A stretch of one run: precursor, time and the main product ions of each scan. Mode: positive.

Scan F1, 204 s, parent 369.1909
229.1223: 999
173.0963: 881
269.1537: 787
237.1025: 764
91.8893: 691
161.0963: 579
297.1491: 577
227.1427: 520
189.0915: 497
112.1122: 480

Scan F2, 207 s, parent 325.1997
325.1985: 999
95.0856: 213
289.1803: 181
271.1688: 161
125.0965: 160
123.0806: 140
114.0554: 138
81.0700: 135
291.1953: 133
195.0403: 133

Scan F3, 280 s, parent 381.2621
381.2614: 999
95.0857: 145
147.1171: 127
107.0860: 93
93.0702: 83
81.0700: 71
187.0450: 63
131.8668: 62
317.6783: 62
304.9991: 61

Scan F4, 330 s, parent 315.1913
315.1910: 999
64.9779: 56
149.0602: 49
81.0703: 45
95.0856: 35
93.0700: 35
109.1013: 34
90.9768: 33
262.9863: 31
106.0866: 31

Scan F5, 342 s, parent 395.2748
395.2769: 999
317.2478: 204
251.1793: 137
81.0701: 129
81.0337: 121
71.0860: 109
131.0860: 97
91.8891: 95
379.3097: 93
69.0702: 89

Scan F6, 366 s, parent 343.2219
343.2223: 999
165.0913: 21
91.8879: 12
163.0752: 11
89.0598: 11
83.0856: 7
133.0862: 6
169.0867: 6
107.0856: 6
94.0492: 6

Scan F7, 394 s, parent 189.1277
189.1278: 999
132.9876: 117
106.9048: 114
108.9044: 110
121.9729: 98
147.9313: 87
149.9309: 76
120.9650: 72
165.9627: 62
174.1045: 58

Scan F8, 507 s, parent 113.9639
71.0294: 999
72.9374: 183
72.0282: 180
80.0346: 169
72.0811: 122
91.0011: 107
62.0242: 69
90.9478: 65
100.0245: 64
91.9997: 57

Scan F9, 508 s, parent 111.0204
87.0042: 999
88.0043: 683
89.0020: 288
97.0096: 283
98.0073: 134
77.9990: 124
96.0094: 96
72.9374: 48
56.9653: 40
105.0034: 40

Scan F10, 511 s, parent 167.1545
84.9598: 999
102.9704: 175
167.1545: 102
120.9811: 62
143.9971: 59
125.9866: 44

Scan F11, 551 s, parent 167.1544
84.9598: 999
167.1545: 207
102.9704: 156
120.9811: 55
143.9971: 46
128.0195: 42
109.0650: 34
125.9865: 34
89.0599: 30

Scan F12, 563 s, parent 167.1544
84.9598: 999
167.1544: 209
102.9704: 126
120.9811: 48
146.0299: 38
128.0195: 36
89.0597: 35
143.9971: 34
125.9866: 31
